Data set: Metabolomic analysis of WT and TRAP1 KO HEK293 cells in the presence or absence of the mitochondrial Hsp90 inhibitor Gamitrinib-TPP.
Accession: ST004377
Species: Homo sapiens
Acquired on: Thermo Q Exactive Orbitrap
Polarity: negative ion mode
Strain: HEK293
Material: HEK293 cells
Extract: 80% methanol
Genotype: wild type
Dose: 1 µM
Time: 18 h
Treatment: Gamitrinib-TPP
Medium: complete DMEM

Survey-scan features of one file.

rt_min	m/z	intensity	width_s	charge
9.83	425.053	4.1e4	19	-
9.83	343.050	3.9e4	22	-
9.83	141.005	3.7e4	23	-
9.83	282.958	2.8e4	32	-
9.83	419.058	2.6e4	14	-
9.83	388.030	2.3e4	37	-
9.86	140.986	1.3e5	91	-
9.86	246.042	1.1e5	13	-
9.86	143.021	1.1e5	406	-
9.86	238.994	9.7e4	23	-
9.86	141.012	7.9e4	61	-
9.86	135.031	7.1e4	9	-
9.86	469.030	6.2e4	43	-
9.86	403.071	5.2e4	27	-
9.86	328.045	4.7e4	12	-
9.86	119.031	4.5e4	18	-
9.86	133.992	2.7e4	53	-
9.86	93.029	2.7e4	37	-
9.88	344.102	2.9e5	15	1
9.88	153.017	1.6e5	22	-
9.88	285.083	1.6e5	14	-
9.88	201.038	1.3e5	20	-
9.88	116.929	1.1e5	64	-
9.88	141.023	9.3e4	23	-
9.88	343.062	4.8e4	19	-
9.88	119.039	4.4e4	27	-
9.88	278.987	4.4e4	44	-
9.88	243.049	3.8e4	21	-
9.88	119.039	3.4e4	26	-
9.88	133.014	2.7e4	10	-
9.88	342.086	2.4e4	9	-
9.88	187.061	2.4e4	33	-
9.90	403.084	1.3e5	19	-
9.90	118.970	9.0e4	52	-
9.90	321.068	8.3e4	20	-
9.90	224.023	6.3e4	31	-
9.90	235.020	4.1e4	18	-
9.90	443.010	3.7e4	18	-
9.90	352.105	3.2e4	27	-
9.90	124.007	3.0e4	19	-
9.90	449.108	2.7e4	14	-
9.90	156.013	2.3e4	24	-
9.92	261.059	2.5e5	22	1
9.92	222.044	1.6e5	15	-
9.92	320.997	1.2e5	19	-
9.92	337.055	7.5e4	18	-
9.92	178.973	6.5e4	32	-
9.92	215.019	4.4e4	25	-
9.92	215.118	3.2e4	15	-
9.92	401.076	2.7e4	9	-
9.94	215.024	1.1e5	29	-
9.94	171.028	9.8e4	22	-
9.94	307.085	6.2e4	18	-
9.94	261.047	4.4e4	24	-
9.94	211.040	4.1e4	9	-
9.94	217.021	3.2e4	15	-
9.94	163.050	3.1e4	19	-
9.94	359.036	2.9e4	13	-
9.96	179.048	1.3e5	37	-
9.96	217.019	4.3e4	23	-
9.96	217.041	2.5e4	21	-
9.96	201.113	2.4e4	10	-
9.98	181.060	2.2e5	38	-
9.98	402.108	6.3e4	15	-
9.98	179.067	5.1e4	19	-
9.98	215.047	5.0e4	23	-
9.98	258.982	4.7e4	25	-
9.98	89.028	3.7e4	7	-
9.98	214.020	2.7e4	6	-
10.00	316.050	1.1e5	10	-
10.00	215.042	8.3e4	19	-
10.00	458.076	7.0e4	7	-
10.00	244.056	5.3e4	41	-
10.00	370.054	5.0e4	11	-
10.00	178.993	4.3e4	25	-
10.00	398.054	4.3e4	7	-
10.00	214.950	4.2e4	21	-
10.00	360.087	4.1e4	14	-
10.00	171.041	3.5e4	92	-
10.00	274.040	3.4e4	7	-
10.00	298.990	3.2e4	23	-
10.00	299.098	2.8e4	18	-
10.02	376.072	1.8e5	11	-
10.02	212.055	1.1e5	12	-
10.02	234.047	1.1e5	11	-
10.02	190.072	1.0e5	13	-
10.02	354.077	6.3e4	13	-
10.02	436.081	6.1e4	11	-
10.02	310.043	5.7e4	11	-
10.02	332.024	4.6e4	8	-
10.02	150.049	4.5e4	29	-
10.02	325.184	3.9e4	64	-
10.02	170.046	3.4e4	11	-
10.02	270.024	3.4e4	7	-
10.02	139.985	3.0e4	13	-
10.02	215.050	2.7e4	20	-
10.02	101.021	2.4e4	17	-
10.04	232.065	1.5e5	37	-
10.04	447.120	9.1e4	13	-
10.04	179.063	9.0e4	34	-
10.04	387.099	5.3e4	11	-
10.04	408.162	5.2e4	11	-
10.04	95.976	4.3e4	25	-
10.04	392.046	4.0e4	10	-
10.04	268.068	3.7e4	22	-
10.04	239.023	3.3e4	28	-
10.04	96.020	3.1e4	5	-
10.06	132.030	1.6e5	35	-
10.06	308.099	1.2e5	25	-
10.06	211.084	1.1e5	10	-
10.06	273.121	9.1e4	10	-
10.06	198.050	7.2e4	18	-
10.06	288.051	6.2e4	11	-
10.06	283.102	4.1e4	10	-
10.06	203.104	4.0e4	7	-
10.06	169.051	2.7e4	16	-
10.08	95.014	1.6e5	38	-
10.08	152.044	1.4e5	17	-
10.08	162.041	1.2e5	12	-
10.08	349.162	8.6e4	12	-
10.08	250.021	8.4e4	17	-
10.08	83.014	7.9e4	33	-
10.08	305.096	7.0e4	13	-
10.08	518.168	6.6e4	11	-
10.08	272.074	6.4e4	18	-
10.08	462.097	5.6e4	12	-
10.08	458.147	5.0e4	7	-
10.08	220.083	4.8e4	11	-
10.08	381.091	4.4e4	10	-
10.08	425.126	3.8e4	8	-
10.08	133.052	3.3e4	7	-
10.08	215.115	3.0e4	27	-
10.08	267.072	3.0e4	6	-
10.08	221.012	2.7e4	24	-
10.10	365.117	3.1e5	11	1
10.10	361.007	2.1e5	22	-
10.10	463.094	2.0e5	14	1
10.10	299.088	1.7e5	13	-
10.10	589.220	1.1e5	11	-
10.10	341.072	6.7e4	17	-
10.10	215.092	4.8e4	58	-
10.10	135.024	4.4e4	7	-
10.10	172.062	3.8e4	118	-
10.10	392.129	3.3e4	17	-
10.10	207.051	2.9e4	33	-
10.10	103.004	2.7e4	14	-
10.10	605.192	2.7e4	6	-
10.12	342.120	2.9e5	14	1
10.12	125.024	2.6e5	41	-
10.12	188.021	2.6e5	19	-
10.12	282.034	1.3e5	17	-
10.12	190.018	8.0e4	13	-
10.12	97.030	7.6e4	41	-
10.12	545.253	5.2e4	10	-
10.12	144.041	3.7e4	50	-
10.12	698.312	3.6e4	6	-
10.12	130.066	3.5e4	12	-
10.12	494.124	2.9e4	10	-
10.14	228.039	1.4e5	18	-
10.14	304.028	9.1e4	16	-
10.14	392.201	8.0e4	11	-
10.14	452.140	7.1e4	12	-
10.14	567.238	6.5e4	10	-
10.14	205.053	6.2e4	38	-
10.14	291.028	4.8e4	41	-
10.14	142.026	4.7e4	87	-
10.14	245.114	4.7e4	10	-
10.14	145.026	4.4e4	22	-
10.14	284.111	3.5e4	11	-
10.16	290.088	2.7e5	14	-
10.16	179.050	1.2e5	32	-
10.16	311.110	1.1e5	12	-
10.16	131.059	9.2e4	13	-
10.16	322.083	7.7e4	13	-
10.16	166.039	6.0e4	11	-
10.16	222.062	5.6e4	33	-
10.16	159.041	5.2e4	26	-
10.16	360.011	5.2e4	18	-
10.16	191.056	3.9e4	52	-
10.18	131.046	2.2e5	14	-
10.18	261.132	2.0e5	12	-
10.18	323.079	1.6e5	13	-
10.18	112.052	1.5e5	24	-
10.18	217.037	8.1e4	18	-
10.18	269.088	7.2e4	36	-
10.18	387.165	6.9e4	13	-
10.18	242.080	6.8e4	12	-
10.18	226.065	3.6e4	30	-
10.18	159.030	3.4e4	44	-
10.20	547.169	2.3e5	17	1
10.20	118.045	1.6e5	12	-
10.20	91.029	9.0e4	39	-
10.20	577.208	7.9e4	10	-
10.20	130.067	5.5e4	12	-
10.20	197.097	4.6e4	70	-
10.20	402.159	4.0e4	7	-
10.20	135.034	3.5e4	8	-
10.20	369.079	3.4e4	6	-
10.20	182.046	2.9e4	5	-
10.22	118.043	9.0e4	17	-
